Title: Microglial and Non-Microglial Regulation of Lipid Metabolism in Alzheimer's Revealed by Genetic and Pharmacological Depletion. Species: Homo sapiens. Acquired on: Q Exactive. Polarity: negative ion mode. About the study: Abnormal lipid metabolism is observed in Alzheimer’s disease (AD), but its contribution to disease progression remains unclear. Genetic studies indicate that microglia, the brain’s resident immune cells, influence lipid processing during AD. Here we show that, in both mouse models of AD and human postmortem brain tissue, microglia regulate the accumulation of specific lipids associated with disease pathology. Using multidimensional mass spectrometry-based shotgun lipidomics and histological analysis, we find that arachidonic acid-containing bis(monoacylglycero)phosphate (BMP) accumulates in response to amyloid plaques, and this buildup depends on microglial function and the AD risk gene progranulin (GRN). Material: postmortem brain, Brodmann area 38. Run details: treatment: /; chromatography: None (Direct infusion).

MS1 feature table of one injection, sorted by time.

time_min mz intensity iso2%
0.03 908.917 4.3e4 -
0.03 721.515 6.1e4 -
0.03 854.547 4.2e4 -
0.04 886.499 6.2e4 -
0.04 852.529 5.8e4 -
0.04 777.520 5.5e4 -
0.04 977.779 5.2e4 -
0.04 699.490 5.0e4 -
0.04 915.580 4.9e4 -
0.04 982.514 4.8e4 -
0.04 776.430 4.4e4 -
0.04 723.257 4.3e4 -
0.04 803.513 4.3e4 -
0.04 682.440 4.2e4 -
0.04 602.340 4.2e4 -
0.04 849.504 3.8e4 -
0.04 824.569 3.5e4 -
0.07 912.479 4.1e4 -
0.08 558.278 4.3e4 -
0.08 579.350 2.4e4 -
0.10 831.530 3.9e4 -
0.10 828.547 3.3e4 -
0.10 774.996 3.5e4 -
0.10 604.510 3.5e4 -
0.10 878.595 3.1e4 -
0.11 810.558 3.9e4 -
0.12 996.555 5.7e4 -
0.13 782.528 5.9e4 -
0.13 701.487 3.4e4 -
0.14 589.492 3.3e4 -
0.15 779.535 6.2e4 -
0.15 844.538 4.5e4 -
0.15 942.919 4.1e4 -
0.15 953.831 3.4e4 -
0.16 958.784 6.2e4 -
0.16 725.932 5.8e4 -
0.16 581.868 5.4e4 -
0.16 946.484 5.1e4 -
0.16 603.266 5.0e4 -
0.16 607.883 4.9e4 -
0.16 791.498 4.9e4 -
0.16 992.915 4.8e4 -
0.16 766.564 4.4e4 -
0.16 869.546 3.1e4 -
0.17 583.468 4.5e4 -
0.17 906.514 4.1e4 -
0.17 625.249 3.9e4 -
0.17 756.376 3.8e4 -
0.17 678.617 3.7e4 -
0.17 767.513 3.5e4 -
0.18 847.524 5.2e4 -
0.19 651.401 5.9e4 -
0.19 717.465 5.4e4 -
0.19 854.574 4.8e4 -
0.19 800.516 4.7e4 -
0.19 732.475 4.7e4 -
0.19 892.922 4.0e4 -
0.19 831.531 4.0e4 -
0.19 842.540 3.7e4 -
0.20 933.645 7.3e4 -
0.20 775.525 7.3e4 -
0.20 773.988 7.0e4 -
0.20 675.365 6.8e4 -
0.20 664.342 6.2e4 -
0.20 729.010 5.9e4 -
0.20 678.404 5.8e4 -
0.20 700.522 5.5e4 -
0.20 881.492 5.3e4 -
0.20 768.539 5.0e4 -
0.20 849.504 4.9e4 -
0.20 603.317 4.9e4 -
0.20 577.250 4.6e4 -
0.20 908.632 4.5e4 -
0.20 871.563 3.9e4 -
0.20 649.402 3.9e4 -
0.21 556.299 7.4e4 -
0.21 631.467 5.9e4 -
0.21 764.004 5.7e4 -
0.21 682.440 5.5e4 -
0.21 741.483 5.3e4 -
0.21 625.939 5.1e4 -
0.21 934.522 5.0e4 -
0.21 672.455 5.0e4 -
0.21 643.549 4.5e4 -
0.21 678.237 3.6e4 -
0.21 665.470 2.7e4 -
0.22 658.439 6.5e4 -
0.22 699.490 5.4e4 -
0.22 915.635 4.8e4 -
0.22 843.530 4.2e4 -
0.23 652.340 3.8e4 -
0.23 773.545 3.1e4 -
0.24 709.457 2.5e4 -
0.25 709.958 3.9e4 -
0.25 746.382 3.8e4 -
0.25 682.471 3.6e4 -
0.26 700.981 4.1e4 -
0.26 719.483 4.0e4 -
0.26 586.345 3.3e4 -
0.28 885.587 5.9e4 -
0.28 700.411 5.1e4 -
0.28 573.479 4.2e4 -
0.29 826.548 5.6e4 -
0.31 759.472 6.0e4 -
0.31 777.520 5.3e4 -
0.31 926.925 5.2e4 -
0.31 775.928 5.0e4 -
0.31 887.840 4.6e4 -
0.31 609.483 4.3e4 -
0.31 558.196 3.8e4 -
0.32 582.875 4.1e4 -
0.33 824.569 6.0e4 -
0.33 854.547 4.7e4 -
0.33 906.513 2.9e4 -
0.34 717.464 4.7e4 -
0.34 604.510 4.1e4 -
0.35 618.875 7.6e4 -
0.35 709.365 7.2e4 -
0.35 886.499 7.2e4 -
0.35 774.499 7.0e4 -
0.35 608.315 6.2e4 -
0.35 805.551 6.1e4 -
0.35 718.460 6.0e4 -
0.35 740.479 5.8e4 -
0.35 843.586 5.7e4 -
0.35 771.387 4.9e4 -
0.35 691.522 4.9e4 -
0.35 869.547 4.8e4 -
0.35 934.521 4.6e4 -
0.35 712.434 4.5e4 -
0.35 912.479 4.1e4 -
0.35 974.823 3.9e4 -
0.36 791.498 7.2e4 -
0.36 781.527 7.2e4 -
0.36 785.546 7.1e4 -
0.36 756.375 7.0e4 -
0.36 786.558 6.8e4 -
0.36 772.479 6.6e4 -
0.36 856.528 6.3e4 -
0.36 759.973 6.3e4 -
0.36 696.366 6.0e4 -
0.36 651.401 5.9e4 -
0.36 578.440 5.9e4 -
0.36 776.429 5.6e4 -
0.36 744.511 5.6e4 -
0.36 580.860 5.4e4 -
0.36 889.570 5.4e4 -
0.36 673.388 5.1e4 -
0.36 608.471 5.0e4 -
0.36 843.530 4.7e4 -
0.36 768.386 4.4e4 -
0.37 581.868 6.2e4 -
0.37 831.530 6.0e4 -
0.37 800.516 5.0e4 -
0.37 932.502 4.5e4 -
0.41 611.498 5.4e4 -
0.41 766.564 5.3e4 -
0.41 746.382 4.4e4 -
0.41 678.617 4.2e4 -
0.41 915.634 3.8e4 -
0.42 634.366 6.9e4 -
0.42 828.454 5.6e4 -
0.42 658.439 5.3e4 -
0.42 858.464 5.0e4 -
0.43 769.478 3.2e4 -
0.46 596.351 2.8e4 -
0.47 932.468 7.1e4 -
0.47 783.494 7.0e4 -
0.47 581.509 5.8e4 -
0.47 573.479 5.8e4 -
0.48 718.460 6.4e4 -
0.48 643.549 5.9e4 -
0.48 627.526 5.2e4 -
0.48 842.540 3.8e4 -
0.49 570.336 4.1e4 -
0.51 698.966 7.1e4 -
0.51 566.518 6.7e4 -
0.51 856.527 5.4e4 -
0.51 834.782 5.3e4 -
0.51 756.375 5.1e4 -
0.51 842.926 7.6e4 -
0.51 773.486 7.5e4 -
0.51 900.616 7.4e4 -
0.51 869.527 5.5e4 -
0.51 860.934 5.0e4 -
0.51 854.511 4.4e4 -
0.51 823.576 4.3e4 -
0.52 982.513 7.4e4 -
0.52 717.465 7.3e4 -
0.52 636.345 6.7e4 -
0.52 651.401 6.4e4 -
0.52 574.473 4.7e4 -
0.53 871.563 6.6e4 -
0.53 626.945 6.2e4 -
0.53 741.010 5.9e4 -
0.53 759.530 5.2e4 -
0.53 674.478 5.0e4 -
0.53 578.439 4.5e4 -
0.54 996.555 7.8e4 -
0.55 643.428 6.3e4 -
